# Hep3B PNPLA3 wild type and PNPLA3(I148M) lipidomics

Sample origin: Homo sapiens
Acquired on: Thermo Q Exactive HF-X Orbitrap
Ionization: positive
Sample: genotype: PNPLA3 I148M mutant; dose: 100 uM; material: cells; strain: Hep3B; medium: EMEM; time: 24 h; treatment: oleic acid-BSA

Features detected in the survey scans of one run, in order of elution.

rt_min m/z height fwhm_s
8.90 854.569 8.9e5 10
8.91 843.514 7.8e6 9
8.91 728.521 6.6e6 46
8.91 803.521 3.4e6 8
8.91 865.496 1.3e6 12
8.91 860.609 1.3e6 7
8.91 882.590 7.7e5 5
8.93 900.559 4.4e6 6
8.93 702.506 3.1e6 16
8.93 878.569 1.3e6 10
8.93 859.482 1.3e6 9
8.93 1659.083 1.3e6 5
8.93 712.527 1.1e6 9
8.93 649.518 9.8e5 6
8.93 1664.037 6.4e5 6
8.93 638.627 6.3e5 22
8.93 825.583 5.9e5 10
8.95 623.502 3.2e6 6
8.95 750.563 2.1e6 9
8.95 883.532 1.4e6 6
8.95 722.532 1.2e6 12
8.95 1496.069 9.2e5 6
8.95 894.585 6.0e5 8
8.96 697.525 7.6e6 8
8.96 490.461 6.8e5 9
8.98 782.496 1.1e6 9
8.98 879.572 8.4e5 9
8.98 530.454 8.2e5 7
8.98 713.498 6.8e5 7
8.98 726.506 6.2e5 10
9.08 723.599 3.1e6 45
9.08 639.582 1.0e6 26
9.08 679.576 8.1e5 21
9.08 772.548 7.9e5 13
9.12 674.619 7.2e5 26
9.13 657.592 4.7e6 33
9.13 808.512 2.0e6 9
9.13 776.578 1.1e6 26
9.13 690.505 8.6e5 42
9.17 681.516 1.4e6 12
9.17 637.624 1.1e6 23
9.17 1153.719 1.1e6 6
9.17 864.574 7.9e5 9
9.19 701.490 2.0e6 13
9.19 798.567 1.1e6 20
9.19 696.159 8.0e5 10
9.21 311.258 5.9e6 14
9.21 747.516 3.8e6 14
9.21 769.499 1.4e6 17
9.22 700.488 4.8e6 13
9.23 736.490 8.1e6 6
9.23 814.558 5.6e6 8
9.23 361.273 2.3e6 7
9.23 797.531 1.4e6 7
9.23 739.514 1.0e6 10
9.23 716.463 6.0e5 13
9.23 799.568 5.9e5 17
9.25 683.608 2.5e6 66
9.25 819.514 7.0e5 11
9.26 707.021 8.3e5 10
9.28 854.568 4.4e6 11
9.28 824.582 1.0e6 17
9.28 659.512 9.4e5 15
9.30 780.528 3.8e6 5
9.30 767.540 2.3e6 14
9.30 682.561 1.4e6 6
9.30 700.571 1.1e6 5
9.34 840.574 4.8e6 7
9.34 766.537 4.4e6 15
9.34 387.289 2.1e6 7
9.34 823.547 1.3e6 6
9.34 1010.662 1.3e6 6
9.34 856.574 7.7e5 13
9.34 845.530 7.4e5 7
9.34 634.480 7.1e5 15
9.34 768.543 6.5e5 11
9.40 623.502 2.2e6 6
9.40 942.581 1.0e6 7
9.42 900.560 3.0e6 6
9.42 883.533 8.4e5 5
9.42 621.486 6.5e5 14
9.43 337.273 7.0e6 9
9.43 826.535 5.1e6 13
9.43 773.531 3.9e6 9
9.43 795.515 1.8e6 10
9.43 812.523 1.0e6 6
9.43 704.428 6.7e5 11
9.43 842.508 6.2e5 13
9.45 716.521 2.0e6 51
9.45 720.536 1.3e6 8
9.45 880.585 1.2e6 12
9.45 363.289 7.0e5 8
9.46 727.507 7.4e6 18
9.46 727.573 2.2e6 12
9.46 742.477 2.1e6 16
9.46 698.556 1.5e6 8
9.46 874.557 1.3e6 10
9.46 699.088 1.3e6 15
9.46 710.017 1.2e6 15
9.48 707.531 4.9e6 16
9.48 816.574 1.2e6 8
9.49 704.465 1.1e6 10
9.49 794.492 8.8e5 13
9.49 705.597 7.0e5 13
9.49 1408.035 6.6e5 11
9.51 776.518 2.4e6 14
9.51 862.477 6.1e5 14
9.52 748.552 1.6e6 24
9.54 926.574 5.4e6 6
9.54 649.518 3.3e6 6
9.54 909.547 1.4e6 6
9.54 784.487 8.9e5 15
9.54 931.528 6.7e5 5
9.55 750.507 1.7e6 7
9.57 704.617 6.8e5 18
9.58 704.594 1.7e6 16
9.58 704.579 1.5e6 16
9.58 705.554 1.0e6 4
9.58 708.479 8.0e5 9
9.60 677.558 4.4e6 11
9.60 712.490 4.2e6 6
9.60 662.475 1.8e6 15
9.60 623.501 1.2e6 8
9.60 830.497 1.1e6 7
9.61 730.569 1.5e6 4
9.61 608.464 1.0e6 14
9.61 566.418 1.0e6 7
9.63 524.503 6.2e5 9
9.66 830.569 6.6e6 15
9.67 724.799 1.0e6 6
9.67 820.508 8.0e5 14
9.69 856.511 1.0e6 8
9.69 926.267 6.1e5 5
9.70 768.493 2.7e6 15
9.70 888.496 7.3e5 13
9.72 802.535 6.2e6 14
9.72 742.537 1.6e6 47
9.72 766.595 7.7e5 18
9.73 1040.673 1.9e6 8
9.73 1589.065 6.9e5 11
9.75 859.532 7.2e6 6
9.75 788.522 4.3e6 9
9.75 881.515 2.3e6 6
9.75 818.507 9.1e5 13
9.76 1227.756 5.1e6 7
9.76 803.539 3.1e6 13
9.76 1244.783 2.1e6 8
9.76 1249.737 2.0e6 8
9.76 1510.083 6.8e5 13
9.76 736.546 6.3e5 14
9.78 597.488 1.3e6 7
9.78 523.472 1.2e6 7
9.78 721.586 1.1e6 13
9.78 1468.037 6.8e5 7
9.78 760.487 6.6e5 8
9.78 730.163 6.1e5 13
9.79 711.540 7.7e6 9
9.79 724.798 2.1e6 11
9.79 778.563 2.1e6 6
9.79 736.343 2.1e6 11
9.79 761.533 1.1e6 7
9.79 737.360 8.9e5 10
9.79 684.296 7.3e5 8
9.79 780.470 7.0e5 15
9.79 694.882 6.6e5 11
9.79 798.563 5.8e5 11
9.81 688.491 3.7e6 16
9.81 774.572 2.3e6 24
9.81 325.273 1.9e6 7
9.81 750.564 1.4e6 11
9.81 1419.092 6.8e5 5
9.81 730.893 6.6e5 12
9.81 708.553 6.2e5 10
9.81 822.529 6.1e5 10
9.81 858.591 5.9e5 25
9.82 816.574 3.7e6 8
9.82 363.289 2.1e6 7
9.82 823.549 1.5e6 8
9.82 1460.068 1.4e6 11
9.82 799.548 9.9e5 9
9.82 743.540 6.5e5 53
9.84 840.573 6.5e6 7
9.84 387.289 2.0e6 8
9.84 838.557 1.1e6 13
9.84 725.790 9.4e5 10
9.84 731.480 8.8e5 14
9.85 856.585 3.1e6 21
9.85 730.461 2.6e6 20
9.85 826.594 8.0e5 17
9.87 852.559 7.3e6 7
9.87 1615.080 2.5e6 6
9.87 1665.094 7.3e5 9
9.87 1623.057 7.3e5 7
9.88 907.530 6.2e6 8
9.88 1787.118 4.2e6 4
9.88 730.477 2.3e6 19
9.88 923.496 1.4e6 7
9.88 1771.094 1.2e6 5
9.88 1792.073 7.1e5 5
9.88 282.279 6.4e5 44
9.90 549.487 8.0e6 19
9.90 929.512 8.4e5 11
9.90 958.601 6.4e5 4
9.94 792.553 6.4e6 13
9.96 720.495 1.3e6 7
9.97 928.591 2.9e6 6
9.97 719.571 2.5e6 10
9.97 651.534 2.2e6 6
9.97 721.502 1.3e6 16
9.97 806.496 1.0e6 8
9.97 911.565 8.7e5 7
9.98 536.503 6.6e5 15
10.01 714.505 7.3e6 8
10.01 814.537 7.5e5 7
10.03 686.557 8.1e5 8
10.03 794.506 7.7e5 11
10.05 861.547 1.4e6 6
10.06 601.518 4.6e6 6
10.06 750.507 4.3e6 8
10.06 878.574 4.2e6 6
10.06 738.531 2.4e6 6
10.06 695.531 8.9e5 12
10.06 1620.049 6.0e5 5
10.07 463.331 5.1e6 6
10.07 818.569 5.0e6 14
10.07 764.547 3.8e6 6
10.07 832.510 2.5e6 8
10.09 715.574 5.3e6 15
10.09 576.506 3.9e6 18
10.09 1591.077 6.3e5 10
10.11 747.517 1.6e6 17
10.11 722.570 9.5e5 19
10.12 818.508 2.5e6 12
10.12 786.966 2.0e6 9
10.12 775.208 1.0e6 8
10.12 781.624 9.2e5 10
10.12 214.379 7.8e5 14
10.12 780.396 6.1e5 5
10.12 800.590 6.0e5 15
10.14 824.591 2.2e6 11
10.14 774.219 1.9e6 10
10.14 787.983 8.5e5 9
10.14 883.603 7.1e5 29
10.14 1536.100 6.7e5 16
10.15 1046.658 4.6e6 7
10.15 870.523 8.1e5 12
10.15 805.050 5.9e5 7
10.16 836.544 5.3e6 8
10.16 1041.703 4.8e6 7
10.16 520.508 2.7e6 6
10.16 1006.668 2.4e6 8
10.16 1560.099 1.4e6 9
10.18 780.149 6.2e5 12
10.20 776.521 5.4e6 8
10.20 780.619 1.9e6 13
10.21 814.561 2.8e6 11
10.21 850.604 1.5e6 12
10.21 524.503 1.2e6 10
10.21 1586.115 1.2e6 10
10.22 806.639 1.4e6 11
10.22 1518.052 1.4e6 9
10.22 1612.131 7.4e5 7
10.24 799.915 1.0e6 20
10.24 748.517 7.6e5 16
10.24 1567.063 6.8e5 4
10.24 761.584 6.0e5 49
10.25 597.487 6.4e6 7
10.25 844.526 2.4e6 11
10.25 1476.003 1.7e6 5
10.25 790.534 1.5e6 4
10.25 840.572 1.4e6 8
10.25 824.544 1.2e6 11
10.25 813.305 1.1e6 13
10.25 851.610 1.0e6 12
10.25 341.305 7.0e5 7
10.25 422.761 6.7e5 10
10.27 786.530 6.2e6 8
10.27 570.547 4.0e6 5
10.27 847.601 2.9e6 6
10.27 1544.068 2.8e6 11
10.27 842.589 2.8e6 8
10.27 760.484 1.9e6 6
10.27 702.535 9.4e5 65
10.27 676.490 7.3e5 19
10.28 389.305 1.1e6 6
10.28 1566.056 6.4e5 6
10.30 1502.021 2.6e6 7
10.30 866.590 2.1e6 6
10.30 385.273 1.1e6 8
10.30 885.608 1.0e6 18
10.30 1495.058 9.7e5 12
10.30 846.529 6.3e5 10
10.31 707.605 2.8e6 16
10.31 367.320 7.3e5 9
10.31 841.580 6.6e5 7
10.31 246.101 6.0e5 20
10.31 723.573 5.9e5 8
10.33 1570.085 2.2e6 9
10.33 861.547 1.3e6 8
10.33 762.510 6.2e5 7
10.34 878.574 3.0e6 7
10.34 664.527 2.8e6 19
10.34 708.552 1.3e6 18
10.34 1550.029 8.0e5 10
10.36 749.533 6.4e6 8
10.36 1513.045 1.6e6 7
10.36 771.515 1.5e6 9
10.36 1520.067 1.2e6 13
10.37 1528.037 7.2e6 6
10.37 758.380 1.1e6 9
10.37 770.739 1.1e6 9
10.37 1547.081 9.3e5 9
10.37 808.485 7.5e5 5
10.37 384.326 7.2e5 17
10.39 786.501 6.0e6 7
10.39 1482.053 1.4e6 10
10.39 574.446 9.5e5 6
10.39 727.670 9.4e5 15
10.39 802.473 8.8e5 8
10.39 1508.069 7.1e5 10
10.39 738.544 6.8e5 4
10.39 724.605 6.0e5 10
10.39 696.496 5.9e5 5
10.40 601.519 5.5e6 11
10.40 1539.063 4.7e6 7
10.40 729.661 4.4e6 15
10.40 790.561 3.1e6 6
10.40 822.527 2.8e6 8
10.40 1050.693 2.5e6 8
10.40 708.609 2.1e6 15
10.40 844.614 1.1e6 14
10.40 848.544 7.9e5 5
10.40 1561.049 7.9e5 6
10.40 698.556 7.1e5 6
10.40 1650.068 7.0e5 3
10.42 492.477 5.4e6 8
10.42 510.488 4.4e6 7
10.42 885.548 4.3e6 6
10.42 532.470 2.2e6 8
10.42 721.548 1.9e6 22
10.42 884.607 1.8e6 8
10.42 691.574 1.6e6 9
10.42 907.530 8.9e5 4
10.42 607.390 6.5e5 10
10.43 702.651 6.4e6 15
10.43 726.506 3.2e6 8
10.45 702.507 1.0e6 21
10.45 1494.067 8.4e5 20
10.45 1678.119 6.4e5 4
10.46 862.625 7.3e6 9
10.46 755.557 3.2e6 8
10.46 1679.129 1.1e6 6
10.46 520.508 9.8e5 9
10.46 882.601 9.8e5 9
10.46 589.519 9.2e5 6
10.46 647.646 8.9e5 9
10.46 816.550 8.2e5 9
10.46 734.568 7.6e5 8
10.46 658.596 6.9e5 11
10.46 743.676 6.5e5 13
10.48 887.563 4.6e6 5
10.48 909.545 8.4e5 5
10.48 858.597 6.5e5 10
10.49 928.592 1.2e6 4
10.49 1555.091 7.8e5 15
10.49 615.486 7.3e5 8
10.51 750.565 2.9e6 13
10.51 690.541 1.9e6 12
10.51 1519.095 1.5e6 6
10.51 868.606 1.2e6 6
10.51 1581.109 9.6e5 11
10.51 821.590 8.7e5 5
10.51 1493.078 8.1e5 10
10.51 1505.079 6.9e5 9
10.51 339.407 5.9e5 5
10.52 603.534 5.1e6 8
10.52 1550.091 2.1e6 7
10.52 265.252 1.6e6 9
10.52 1572.079 1.5e6 17
10.52 247.242 6.6e5 11
10.54 1567.115 6.8e6 6
10.54 813.497 1.8e6 11
10.54 748.510 1.7e6 17
10.54 790.538 1.5e6 9
10.54 1531.096 1.3e6 8
10.56 613.519 5.1e6 6
10.56 1500.098 2.8e6 6
10.56 873.551 1.8e6 5
10.58 890.574 5.9e6 5
10.58 786.528 5.6e6 12
10.58 703.729 2.0e6 12
10.58 214.374 1.9e6 16
10.58 337.470 7.7e5 10
10.59 709.061 7.2e6 11
10.59 698.151 7.1e6 11
10.59 685.566 3.2e6 11
10.59 710.076 3.1e6 11
10.59 699.143 3.1e6 11
10.59 703.931 2.1e6 4
10.59 711.089 1.1e6 6
